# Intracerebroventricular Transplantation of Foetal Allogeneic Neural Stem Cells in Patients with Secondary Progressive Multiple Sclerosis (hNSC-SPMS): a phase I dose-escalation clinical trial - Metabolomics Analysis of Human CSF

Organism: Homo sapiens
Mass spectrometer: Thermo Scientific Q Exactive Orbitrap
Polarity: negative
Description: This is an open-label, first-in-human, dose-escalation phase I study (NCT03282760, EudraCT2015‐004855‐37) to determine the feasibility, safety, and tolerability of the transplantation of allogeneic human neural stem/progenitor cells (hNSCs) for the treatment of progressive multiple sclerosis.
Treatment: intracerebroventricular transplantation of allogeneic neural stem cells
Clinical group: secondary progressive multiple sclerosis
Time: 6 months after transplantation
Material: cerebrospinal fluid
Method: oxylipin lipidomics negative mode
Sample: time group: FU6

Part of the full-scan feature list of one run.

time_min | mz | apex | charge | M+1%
0.67 | 644.553 | 2.0e5 | - | -
0.67 | 626.560 | 1.9e5 | - | -
0.67 | 599.600 | 1.8e5 | - | -
0.67 | 614.722 | 1.8e5 | - | -
0.67 | 398.695 | 1.7e5 | - | -
0.67 | 742.451 | 1.7e5 | - | -
0.67 | 466.682 | 1.7e5 | - | -
0.67 | 661.530 | 1.5e5 | - | -
0.67 | 176.009 | 1.1e5 | - | -
0.68 | 456.654 | 3.2e5 | - | -
0.68 | 526.637 | 3.2e5 | - | -
0.68 | 340.736 | 3.2e5 | - | -
0.68 | 588.571 | 2.9e5 | - | -
0.68 | 684.495 | 2.8e5 | - | -
0.68 | 612.725 | 2.7e5 | - | -
0.68 | 464.642 | 2.7e5 | - | -
0.68 | 763.446 | 2.4e5 | - | -
0.68 | 707.485 | 2.3e5 | 1 | 66
0.68 | 638.518 | 2.3e5 | - | -
0.68 | 690.485 | 2.2e5 | - | -
0.68 | 129.892 | 2.2e5 | - | -
0.68 | 304.765 | 2.1e5 | - | -
0.68 | 692.527 | 1.9e5 | - | -
0.68 | 598.556 | 1.9e5 | - | -
0.68 | 226.816 | 1.8e5 | - | -
0.68 | 629.533 | 1.7e5 | - | -
0.68 | 799.438 | 1.6e5 | - | -
0.68 | 658.512 | 1.5e5 | - | -
0.68 | 627.558 | 1.5e5 | - | -
0.68 | 698.474 | 1.4e5 | - | -
0.68 | 645.533 | 1.2e5 | - | -
0.68 | 646.528 | 3.2e5 | - | -
0.68 | 572.572 | 3.2e5 | - | -
0.68 | 622.566 | 2.1e5 | - | -
0.68 | 656.515 | 2.1e5 | - | -
0.68 | 292.807 | 2.0e5 | - | -
0.68 | 108.901 | 1.9e5 | - | -
0.68 | 392.706 | 1.7e5 | - | -
0.68 | 582.600 | 1.6e5 | - | -
0.68 | 719.149 | 1.6e5 | - | -
0.68 | 702.511 | 1.6e5 | - | -
0.68 | 224.819 | 1.2e5 | - | -
0.69 | 318.938 | 3.2e5 | - | -
0.69 | 672.604 | 2.3e5 | - | -
0.69 | 404.686 | 2.3e5 | - | -
0.69 | 110.898 | 1.6e5 | - | -
0.69 | 524.597 | 1.5e5 | - | -
0.69 | 248.803 | 1.4e5 | - | -
0.69 | 752.438 | 1.3e5 | - | -
0.69 | 642.556 | 1.3e5 | - | -
0.70 | 679.503 | 3.0e5 | - | -
0.70 | 294.804 | 3.0e5 | - | -
0.70 | 201.034 | 3.0e5 | - | -
0.70 | 350.901 | 2.8e5 | - | -
0.70 | 574.109 | 2.8e5 | - | -
0.70 | 651.523 | 2.6e5 | - | -
0.70 | 222.999 | 2.6e5 | - | -
0.70 | 514.613 | 2.5e5 | - | -
0.70 | 436.776 | 2.5e5 | - | -
0.70 | 187.037 | 2.4e5 | - | -
0.70 | 131.889 | 2.4e5 | - | -
0.70 | 530.631 | 2.3e5 | - | -
0.70 | 314.794 | 2.2e5 | - | -
0.70 | 141.918 | 2.0e5 | - | -
0.70 | 642.691 | 1.9e5 | - | -
0.70 | 590.589 | 1.9e5 | - | -
0.70 | 624.736 | 1.8e5 | - | -
0.70 | 598.600 | 1.5e5 | - | -
0.70 | 587.574 | 1.5e5 | - | -
0.70 | 766.440 | 3.1e5 | - | -
0.70 | 506.760 | 3.0e5 | - | -
0.70 | 410.856 | 2.9e5 | - | -
0.70 | 468.815 | 2.9e5 | - | -
0.70 | 767.438 | 2.9e5 | - | -
0.70 | 388.846 | 2.8e5 | - | -
0.70 | 793.425 | 2.7e5 | - | -
0.70 | 466.818 | 2.6e5 | - | -
0.70 | 510.623 | 2.5e5 | - | -
0.70 | 593.586 | 2.4e5 | - | -
0.70 | 472.673 | 2.4e5 | - | -
0.70 | 494.735 | 2.4e5 | - | -
0.70 | 628.537 | 2.3e5 | - | -
0.70 | 352.898 | 2.1e5 | - | -
0.70 | 648.129 | 2.1e5 | - | -
0.70 | 657.513 | 2.0e5 | - | -
0.70 | 346.727 | 1.9e5 | - | -
0.70 | 730.562 | 1.9e5 | - | -
0.70 | 732.559 | 1.8e5 | - | -
0.70 | 144.954 | 1.8e5 | - | -
0.70 | 186.941 | 1.8e5 | - | -
0.70 | 674.600 | 1.8e5 | - | -
0.70 | 224.979 | 1.7e5 | - | -
0.70 | 410.721 | 1.7e5 | - | -
0.70 | 306.762 | 1.6e5 | - | -
0.70 | 670.608 | 1.4e5 | - | -
0.70 | 682.633 | 1.3e5 | - | -
0.70 | 622.740 | 1.3e5 | - | -
0.70 | 412.718 | 1.3e5 | - | -
0.70 | 264.867 | 1.3e5 | - | -
0.71 | 612.649 | 3.0e5 | - | -
0.71 | 279.039 | 2.8e5 | - | -
0.71 | 616.642 | 2.6e5 | - | -
0.71 | 246.806 | 2.3e5 | - | -
0.71 | 326.850 | 2.2e5 | - | -
0.71 | 500.726 | 2.1e5 | - | -
0.71 | 237.002 | 1.9e5 | - | -
0.71 | 655.516 | 1.9e5 | - | -
0.71 | 526.774 | 1.9e5 | - | -
0.71 | 566.716 | 1.9e5 | - | -
0.71 | 446.805 | 1.8e5 | - | -
0.71 | 126.904 | 1.8e5 | - | -
0.71 | 644.688 | 1.7e5 | - | -
0.71 | 187.990 | 1.7e5 | - | -
0.71 | 584.733 | 1.6e5 | - | -
0.71 | 162.977 | 1.6e5 | - | -
0.71 | 552.694 | 1.5e5 | - | -
0.71 | 352.762 | 1.5e5 | - | -
0.71 | 326.088 | 1.4e5 | - | -
0.71 | 528.771 | 1.2e5 | - | -
0.71 | 448.802 | 2.6e5 | - | -
0.71 | 624.675 | 2.5e5 | - | -
0.71 | 564.719 | 2.4e5 | - | -
0.71 | 144.966 | 2.2e5 | - | -
0.71 | 384.809 | 2.0e5 | - | -
0.71 | 622.678 | 2.0e5 | - | -
0.71 | 283.103 | 1.9e5 | - | -
0.71 | 247.043 | 1.9e5 | - | -
0.71 | 504.764 | 1.7e5 | - | -
0.71 | 274.926 | 1.7e5 | - | -
0.71 | 450.800 | 1.6e5 | - | -
0.71 | 442.767 | 1.6e5 | - | -
0.71 | 728.643 | 1.6e5 | - | -
0.71 | 226.996 | 1.5e5 | - | -
0.71 | 702.647 | 1.4e5 | - | -
0.71 | 105.018 | 1.4e5 | - | -
0.72 | 508.758 | 2.3e5 | - | -
0.72 | 297.119 | 2.3e5 | - | -
0.72 | 162.995 | 2.0e5 | - | -
0.72 | 700.559 | 1.7e5 | - | -
0.72 | 516.789 | 1.6e5 | - | -
0.72 | 334.883 | 1.4e5 | - | -
0.72 | 130.040 | 2.3e5 | - | -
0.72 | 708.592 | 1.8e5 | - | -
0.72 | 185.042 | 1.6e5 | - | -
0.73 | 219.045 | 3.0e5 | - | -
0.73 | 586.683 | 2.9e5 | - | -
0.73 | 412.808 | 2.9e5 | - | -
0.73 | 177.010 | 2.8e5 | - | -
0.73 | 131.034 | 2.8e5 | - | -
0.73 | 151.060 | 2.6e5 | - | -
0.73 | 706.595 | 2.4e5 | - | -
0.73 | 534.716 | 2.3e5 | - | -
0.73 | 600.707 | 2.1e5 | - | -
0.73 | 656.668 | 2.1e5 | - | -
0.73 | 658.665 | 1.9e5 | - | -
0.73 | 704.599 | 1.9e5 | - | -
0.73 | 340.917 | 1.6e5 | - | -
0.73 | 358.843 | 1.5e5 | - | -
0.73 | 468.725 | 1.4e5 | - | -
0.73 | 476.757 | 1.4e5 | - | -
0.73 | 424.834 | 1.3e5 | - | -
0.73 | 130.943 | 1.2e5 | - | -
0.73 | 550.774 | 1.2e5 | - | -
0.73 | 400.872 | 1.2e5 | - | -
0.73 | 238.931 | 3.0e5 | - | -
0.73 | 540.751 | 2.8e5 | - | -
0.73 | 598.710 | 2.8e5 | - | -
0.73 | 149.044 | 2.7e5 | - | -
0.73 | 482.792 | 2.2e5 | - | -
0.73 | 201.034 | 2.2e5 | - | -
0.73 | 480.795 | 2.1e5 | - | -
0.73 | 151.025 | 2.1e5 | - | -
0.73 | 215.361 | 2.1e5 | - | -
0.73 | 120.055 | 2.0e5 | - | -
0.73 | 596.712 | 1.9e5 | - | -
0.73 | 542.748 | 1.8e5 | - | -
0.73 | 416.802 | 1.7e5 | - | -
0.73 | 484.790 | 1.7e5 | - | -
0.73 | 538.754 | 1.5e5 | - | -
0.73 | 239.077 | 1.4e5 | - | -
0.73 | 364.878 | 1.3e5 | - | -
0.73 | 271.017 | 1.2e5 | - | -
0.73 | 306.919 | 1.2e5 | - | -
0.73 | 608.735 | 1.1e5 | - | -
0.73 | 281.036 | 1.0e5 | - | -
0.74 | 207.050 | 2.7e5 | - | -
0.74 | 150.066 | 2.2e5 | - | -
0.74 | 214.702 | 1.9e5 | - | -
0.74 | 422.836 | 1.6e5 | - | -
0.74 | 148.051 | 1.3e5 | - | -
0.74 | 118.050 | 1.3e5 | - | -
0.74 | 236.856 | 1.1e5 | - | -
0.74 | 124.050 | 1.1e5 | - | -
0.74 | 122.035 | 1.0e5 | - | -
0.74 | 154.061 | 2.1e5 | - | -
0.74 | 199.018 | 2.1e5 | - | -
0.74 | 292.818 | 1.0e5 | - | -
0.74 | 638.518 | 1.0e5 | - | -
0.74 | 136.050 | 9.8e4 | - | -
0.74 | 137.071 | 9.6e4 | - | -
0.75 | 109.039 | 2.6e5 | - | -
0.75 | 395.096 | 8.3e4 | - | -
0.75 | 115.039 | 2.0e5 | - | -
0.75 | 100.932 | 1.6e5 | - | -
0.76 | 318.899 | 1.3e5 | - | -
0.76 | 187.097 | 1.1e5 | - | -
0.77 | 193.023 | 8.1e4 | - | -
0.77 | 315.900 | 7.2e4 | - | -
0.77 | 212.975 | 6.1e4 | - | -
0.77 | 314.899 | 5.0e4 | - | -
0.77 | 355.892 | 1.1e5 | - | -
0.77 | 112.922 | 7.7e4 | - | -
0.77 | 267.944 | 6.7e4 | - | -
0.77 | 312.797 | 5.3e4 | - | -
0.78 | 115.919 | 1.6e5 | - | -
0.78 | 210.978 | 6.7e4 | - | -
0.78 | 242.872 | 5.9e4 | - | -
0.78 | 238.984 | 3.1e5 | 1 | 12
0.78 | 252.901 | 1.5e5 | - | -
0.78 | 262.930 | 8.9e4 | - | -
0.78 | 244.869 | 8.1e4 | - | -
0.78 | 180.066 | 7.6e4 | - | -
0.78 | 164.926 | 7.0e4 | - | -
0.78 | 264.927 | 5.4e4 | - | -
0.78 | 141.918 | 4.8e4 | - | -
0.78 | 228.993 | 4.5e4 | - | -
0.78 | 209.994 | 3.9e4 | - | -
0.79 | 305.918 | 3.0e5 | - | -
0.79 | 170.832 | 2.6e5 | - | -
0.79 | 154.897 | 1.9e5 | - | -
0.79 | 341.895 | 1.7e5 | - | -
0.79 | 339.898 | 1.6e5 | - | -
0.79 | 244.809 | 1.6e5 | - | -
0.79 | 168.835 | 1.5e5 | - | -
0.79 | 302.768 | 1.4e5 | - | -
0.79 | 254.898 | 1.3e5 | - | -
0.79 | 135.894 | 1.2e5 | - | -
0.79 | 110.925 | 1.0e5 | - | -
0.79 | 232.988 | 9.7e4 | - | -
0.79 | 538.597 | 8.8e4 | - | -
0.79 | 314.794 | 8.8e4 | - | -
0.79 | 132.899 | 7.3e4 | - | -
0.79 | 540.594 | 6.9e4 | - | -
0.79 | 614.529 | 6.5e4 | - | -
0.79 | 228.952 | 6.4e4 | - | -
0.79 | 242.979 | 6.2e4 | - | -
0.79 | 478.641 | 5.9e4 | - | -
0.79 | 343.892 | 5.8e4 | - | -
0.79 | 536.599 | 5.4e4 | - | -
0.79 | 230.949 | 4.9e4 | - | -
0.79 | 171.946 | 4.8e4 | - | -
0.79 | 234.841 | 4.8e4 | - | -
0.79 | 158.892 | 4.8e4 | - | -
0.79 | 182.861 | 4.6e4 | - | -
0.79 | 598.553 | 4.6e4 | - | -
0.79 | 126.902 | 4.3e4 | - | -
0.79 | 174.828 | 4.1e4 | - | -
0.79 | 502.088 | 2.9e4 | - | -
0.79 | 246.806 | 3.0e5 | - | -
0.79 | 134.882 | 2.7e5 | - | -
0.79 | 304.765 | 2.5e5 | - | -
0.79 | 306.762 | 2.4e5 | - | -
0.79 | 248.803 | 1.9e5 | - | -
0.79 | 156.894 | 1.4e5 | - | -
0.79 | 172.829 | 1.0e5 | - | -
0.79 | 322.740 | 9.0e4 | - | -
0.79 | 250.801 | 7.9e4 | - | -
0.79 | 480.638 | 7.8e4 | - | -
0.79 | 482.635 | 6.8e4 | - | -
0.79 | 188.847 | 6.7e4 | - | -
0.79 | 424.677 | 5.9e4 | - | -
0.79 | 494.618 | 5.7e4 | - | -
0.79 | 498.612 | 4.7e4 | - | -
0.79 | 186.850 | 3.8e4 | - | -
0.79 | 360.727 | 3.7e4 | - | -
0.79 | 484.632 | 3.5e4 | - | -
0.80 | 155.865 | 2.4e5 | - | -
0.80 | 260.787 | 1.8e5 | - | -
0.80 | 255.822 | 1.8e5 | - | -
0.80 | 161.841 | 1.3e5 | - | -
0.80 | 362.724 | 9.7e4 | - | -
0.80 | 364.721 | 9.3e4 | - | -
0.80 | 168.831 | 9.0e4 | - | -
0.80 | 259.816 | 7.3e4 | - | -
0.80 | 420.682 | 6.9e4 | - | -
0.80 | 221.842 | 6.8e4 | - | -
0.80 | 174.860 | 6.0e4 | - | -
0.80 | 177.859 | 6.0e4 | - | -
0.80 | 552.577 | 5.7e4 | - | -
0.80 | 612.533 | 5.6e4 | - | -
0.80 | 198.097 | 5.6e4 | - | -
0.80 | 366.718 | 5.5e4 | - | -
0.80 | 318.746 | 5.4e4 | - | -
0.80 | 202.828 | 4.4e4 | - | -
0.80 | 196.096 | 4.3e4 | - | -
0.80 | 542.591 | 4.2e4 | - | -
0.80 | 176.858 | 3.8e4 | - | -
0.80 | 610.535 | 3.8e4 | - | -
0.80 | 324.737 | 3.7e4 | - | -
0.80 | 672.489 | 3.7e4 | - | -
0.80 | 596.556 | 3.7e4 | - | -
0.81 | 253.843 | 3.1e5 | - | -
0.81 | 255.840 | 3.0e5 | - | -
0.81 | 262.784 | 2.8e5 | - | -
0.81 | 264.781 | 2.1e5 | - | -
0.81 | 217.866 | 1.8e5 | - | -
0.81 | 148.863 | 1.8e5 | - | -
0.81 | 257.819 | 1.7e5 | - | -
0.81 | 166.835 | 1.4e5 | - | -
0.81 | 257.837 | 1.2e5 | - | -
0.81 | 219.863 | 1.2e5 | - | -
0.81 | 308.759 | 1.2e5 | - | -
0.81 | 422.679 | 1.0e5 | - | -
0.81 | 219.845 | 1.0e5 | - | -
0.81 | 320.743 | 1.0e5 | - | -
0.81 | 180.859 | 1.0e5 | - | -
0.81 | 250.954 | 9.5e4 | - | -
0.81 | 159.844 | 8.4e4 | - | -
0.81 | 554.573 | 7.6e4 | - | -
0.81 | 169.833 | 7.1e4 | - | -
0.81 | 496.615 | 7.0e4 | - | -
0.81 | 438.657 | 6.9e4 | - | -
0.81 | 266.778 | 6.8e4 | - | -
0.81 | 436.660 | 6.7e4 | - | -
0.81 | 556.571 | 6.3e4 | - | -
0.81 | 378.701 | 5.8e4 | - | -
0.81 | 380.698 | 5.2e4 | - | -
0.81 | 172.842 | 5.2e4 | - | -
0.81 | 174.839 | 4.8e4 | - | -
0.81 | 182.856 | 3.8e4 | - | -
0.81 | 310.756 | 3.8e4 | - | -
0.81 | 328.907 | 3.6e4 | - | -
0.81 | 352.774 | 3.5e4 | - | -
0.81 | 158.846 | 2.0e5 | - | -
0.81 | 308.099 | 1.6e5 | - | -
0.81 | 251.863 | 7.4e4 | - | -
0.81 | 178.858 | 5.6e4 | - | -
0.81 | 212.020 | 5.3e4 | - | -
0.81 | 440.655 | 5.3e4 | - | -
0.81 | 290.088 | 4.3e4 | - | -
0.81 | 352.783 | 4.2e4 | - | -
0.81 | 721.148 | 3.8e4 | - | -
0.81 | 558.568 | 3.5e4 | - | -
0.81 | 171.831 | 3.4e4 | - | -
0.81 | 274.105 | 3.1e4 | - | -
0.81 | 368.861 | 3.0e4 | - | -
0.82 | 177.844 | 3.2e5 | - | -
0.82 | 179.841 | 3.0e5 | - | -
0.82 | 351.861 | 1.3e5 | - | -
0.82 | 275.957 | 1.3e5 | - | -
0.82 | 253.860 | 8.1e4 | - | -
0.82 | 525.708 | 5.4e4 | - | -
0.82 | 527.705 | 4.2e4 | - | -
0.82 | 523.711 | 4.2e4 | - | -
0.82 | 107.906 | 4.1e4 | - | -
0.82 | 297.919 | 3.6e4 | - | -
0.82 | 319.879 | 3.3e4 | - | -
0.82 | 317.882 | 2.3e5 | - | -
0.82 | 209.833 | 1.1e5 | - | -
0.82 | 181.838 | 1.0e5 | - | -
0.82 | 171.006 | 6.5e4 | - | -
0.82 | 373.817 | 6.2e4 | - | -
0.82 | 141.867 | 5.6e4 | - | -
0.82 | 294.824 | 4.8e4 | - | -
0.82 | 453.784 | 4.8e4 | - | -
0.82 | 143.864 | 4.5e4 | - | -
0.82 | 355.855 | 4.0e4 | - | -
0.82 | 340.736 | 3.9e4 | - | -
0.82 | 142.875 | 3.6e4 | - | -
0.82 | 350.786 | 3.4e4 | - | -
0.82 | 417.807 | 2.9e4 | - | -
0.82 | 465.753 | 2.6e4 | - | -
0.83 | 161.849 | 1.4e5 | - | -
0.83 | 163.846 | 1.4e5 | - | -
0.83 | 353.858 | 1.1e5 | - | -
0.83 | 455.781 | 5.8e4 | - | -
0.83 | 292.828 | 4.8e4 | - | -
0.83 | 140.011 | 4.8e4 | - | -
0.83 | 528.770 | 4.5e4 | - | -
0.83 | 470.812 | 4.2e4 | - | -
0.83 | 412.853 | 3.4e4 | - | -
0.83 | 419.804 | 3.3e4 | - | -
0.83 | 151.005 | 3.2e4 | - | -
0.83 | 236.864 | 2.9e4 | - | -
0.83 | 431.776 | 2.9e4 | - | -
0.83 | 339.863 | 2.8e4 | - | -
0.83 | 433.772 | 2.7e4 | - | -
0.84 | 397.822 | 6.2e4 | - | -
0.84 | 161.875 | 6.1e4 | - | -
0.84 | 395.825 | 6.1e4 | - | -
0.84 | 375.814 | 5.9e4 | - | -
0.84 | 165.843 | 5.4e4 | - | -
0.84 | 241.793 | 4.2e4 | - | -
0.84 | 198.889 | 3.2e4 | - | -
0.84 | 475.766 | 2.3e4 | - | -
0.84 | 129.866 | 1.0e5 | - | -
0.84 | 159.878 | 7.4e4 | - | -
0.84 | 123.877 | 5.5e4 | - | -
0.84 | 126.880 | 4.6e4 | - | -
0.84 | 230.900 | 3.5e4 | - | -
